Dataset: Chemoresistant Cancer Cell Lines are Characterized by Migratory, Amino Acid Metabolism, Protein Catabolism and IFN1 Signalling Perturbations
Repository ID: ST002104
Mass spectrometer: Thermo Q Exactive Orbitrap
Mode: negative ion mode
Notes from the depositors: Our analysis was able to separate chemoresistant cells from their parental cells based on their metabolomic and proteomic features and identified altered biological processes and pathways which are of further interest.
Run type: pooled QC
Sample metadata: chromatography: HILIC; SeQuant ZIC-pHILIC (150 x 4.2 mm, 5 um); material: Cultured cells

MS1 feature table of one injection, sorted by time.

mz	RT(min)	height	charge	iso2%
254.862	17.96	4.1e5	-	-
387.693	17.97	8.6e5	-	-
222.885	17.97	6.1e5	-	-
247.057	17.99	9.1e5	-	-
543.943	18.00	4.3e5	-	-
272.838	18.05	6.6e5	-	-
90.028	18.05	4.5e5	-	-
134.925	18.07	4.5e5	-	-
677.495	18.10	4.5e5	-	-
194.868	18.14	1.5e6	-	-
276.853	18.14	1.1e6	-	-
282.887	18.14	5.5e5	-	-
320.843	18.17	1.1e6	-	-
140.979	18.17	4.6e5	-	-
698.685	18.17	4.4e5	-	-
358.798	18.19	9.0e5	-	-
141.973	18.22	1.0e6	-	-
190.892	18.22	5.7e5	-	-
432.737	18.22	4.9e5	-	-
118.957	18.23	2.5e6	-	-
225.160	18.23	2.4e6	-	-
520.755	18.25	4.6e5	-	-
300.859	18.26	1.4e6	-	-
97.983	18.26	5.9e5	-	-
382.843	18.26	4.9e5	-	-
538.727	18.28	8.9e5	-	-
500.771	18.28	6.6e5	-	-
218.913	18.28	6.5e5	-	-
638.683	18.28	6.0e5	-	-
162.953	18.28	5.4e5	-	-
292.827	18.29	2.9e6	-	-
438.771	18.29	1.6e6	-	-
498.773	18.29	1.4e6	-	-
474.727	18.29	9.0e5	-	-
376.770	18.31	1.1e6	-	-
294.825	18.31	8.7e5	-	-
420.799	18.31	7.8e5	-	-
512.683	18.31	6.2e5	-	-
600.728	18.31	4.8e5	-	-
254.872	18.32	1.7e6	-	-
156.913	18.32	1.0e6	-	-
360.861	18.34	1.6e6	1	-
598.730	18.34	8.6e5	-	-
338.815	18.35	2.1e6	-	-
94.980	18.35	2.0e6	-	-
262.903	18.35	1.0e6	-	-
736.641	18.35	5.1e5	-	-
216.915	18.37	3.4e6	-	-
172.925	18.38	5.8e5	-	-
105.936	18.40	1.9e6	-	-
536.729	18.40	1.7e6	-	-
117.963	18.40	6.5e5	-	-
97.984	18.40	5.6e5	-	-
674.640	18.40	5.1e5	-	-
177.931	18.41	1.7e6	-	-
242.895	18.41	6.7e5	-	-
362.860	18.41	5.0e5	-	-
400.815	18.43	1.4e6	-	-
374.772	18.44	3.0e6	1	-
162.947	18.44	2.9e6	-	-
636.685	18.44	1.0e6	1	-
107.934	18.44	9.1e5	-	-
119.001	18.44	6.5e5	-	-
476.726	18.44	4.5e5	-	-
430.738	18.46	1.0e6	-	-
161.952	18.46	9.8e5	-	-
256.870	18.46	4.4e5	-	-
574.684	18.49	5.1e5	-	-
604.068	18.51	4.2e5	-	-
196.866	18.52	1.4e6	-	-
94.980	18.54	2.1e6	-	-
240.857	18.54	3.9e5	-	-
383.697	18.55	2.3e6	-	-
94.980	18.64	2.0e6	-	-
96.960	18.67	2.1e6	-	-
226.164	18.67	3.8e5	-	-
254.862	18.69	5.9e5	-	-
172.917	18.73	1.5e6	-	-
266.931	18.73	8.7e5	-	-
366.887	18.73	4.0e5	-	-
204.838	18.73	3.8e5	-	-
328.931	18.75	6.4e5	-	-
87.008	18.78	5.6e5	-	-
129.019	18.79	2.8e6	1	-
381.699	18.79	1.2e6	-	-
111.008	18.79	1.1e6	1	-
152.926	18.79	1.1e6	-	-
192.880	18.79	1.1e6	-	-
334.828	18.79	1.0e6	-	-
274.825	18.79	8.8e5	-	-
136.913	18.79	8.8e5	-	-
328.793	18.79	5.5e5	-	-
410.739	18.79	5.5e5	-	-
326.943	18.79	4.4e5	-	-
209.827	18.81	1.9e6	-	-
308.794	18.81	1.0e6	-	-
472.740	18.81	5.5e5	-	-
272.827	18.82	3.5e6	-	-
196.916	18.82	2.8e6	-	-
232.883	18.82	1.6e6	-	-
234.871	18.82	1.1e6	-	-
372.783	18.82	1.1e6	-	-
98.956	18.82	8.4e5	-	-
256.853	18.82	7.1e5	-	-
174.908	18.82	6.1e5	-	-
482.960	18.82	4.8e5	-	-
270.838	18.84	1.1e6	-	-
194.927	18.84	1.1e6	-	-
118.942	18.84	7.8e5	-	-
152.917	18.84	4.1e5	-	-
364.898	18.84	3.9e5	-	-
422.086	18.85	8.4e5	-	-
87.008	18.85	4.1e5	-	-
252.933	18.85	3.9e5	-	-
187.866	18.93	1.6e6	-	-
118.897	18.93	1.5e6	-	-
304.078	18.96	8.6e5	-	-
94.980	18.98	2.0e6	-	-
206.836	18.98	4.0e5	-	-
94.980	19.04	2.1e6	-	-
276.798	19.16	4.7e5	-	-
185.868	19.17	1.8e6	-	-
189.864	19.17	4.2e5	-	-
298.760	19.19	2.6e6	-	-
451.328	19.19	1.8e6	-	-
94.980	19.23	2.0e6	-	-
274.800	19.25	3.8e5	-	-
94.980	19.30	2.0e6	-	-
214.798	19.30	9.1e5	-	-
236.758	19.31	2.3e6	-	-
238.756	19.37	4.8e5	-	-
452.331	19.40	5.3e5	-	-
94.980	19.45	2.0e6	-	-
216.795	19.45	5.6e5	-	-
212.800	19.46	6.5e5	-	-
94.980	19.57	2.0e6	-	-
513.328	19.63	1.3e6	-	-
616.981	19.63	6.7e5	1	11
289.009	19.65	5.6e5	2	-
94.980	19.75	2.1e6	-	-
96.969	19.75	1.6e6	-	-
487.305	19.78	3.8e5	-	-
90.971	19.83	8.6e5	-	-
96.969	19.88	1.5e6	-	-
100.985	19.88	1.2e6	-	-
96.935	19.92	6.0e5	-	-
90.971	19.99	9.0e5	-	-
96.969	20.06	1.6e6	-	-
100.985	20.12	1.1e6	-	-
90.971	20.15	9.5e5	-	-
417.960	20.20	2.3e6	1	77
196.061	20.20	4.9e5	-	-
172.061	20.20	4.5e5	-	-
679.083	20.20	4.5e5	-	-
421.956	20.20	4.2e5	-	-
240.051	20.22	3.0e6	1	-
216.051	20.22	2.5e6	1	-
342.044	20.22	2.5e6	1	3
284.041	20.22	1.5e6	1	-
358.016	20.22	9.1e5	-	-
110.025	20.22	8.5e5	-	-
663.112	20.22	8.1e5	1	-
146.045	20.22	7.3e5	-	-
418.038	20.22	7.1e5	-	-
111.008	20.22	6.7e5	-	-
381.979	20.22	5.1e5	-	-
128.527	20.22	3.8e5	-	-
100.985	20.35	1.1e6	-	-
90.971	20.42	1.0e6	-	-
100.985	20.45	1.1e6	-	-
216.981	20.45	5.0e5	-	-
100.985	20.59	1.1e6	-	-
100.985	20.70	1.0e6	-	-
156.943	20.77	6.4e5	-	-
96.969	20.94	1.8e6	-	-
96.935	20.96	4.2e5	-	-
90.971	21.04	1.2e6	-	-
94.980	21.12	1.7e6	1	-
514.327	21.15	4.1e5	-	-
131.082	21.16	2.7e6	1	-
94.980	21.19	1.8e6	-	-
90.971	21.19	1.1e6	-	-
96.969	21.37	2.0e6	-	-
96.969	21.49	2.1e6	-	-
90.971	21.49	1.1e6	-	-
96.969	21.65	2.4e6	-	-
94.980	21.66	1.6e6	-	-
105.936	21.72	8.6e5	-	-
100.985	21.72	7.9e5	-	-
94.980	21.77	1.7e6	-	-
451.328	21.83	1.1e6	-	-
219.066	21.83	6.4e5	1	-
514.327	21.83	5.5e5	1	-
487.305	21.83	5.5e5	-	-
513.328	21.85	8.8e5	-	-
242.996	21.85	5.8e5	1	81
265.057	21.85	5.3e5	-	-
185.090	21.88	5.3e5	-	-
96.969	21.93	2.8e6	-	-
94.980	21.93	1.7e6	-	-
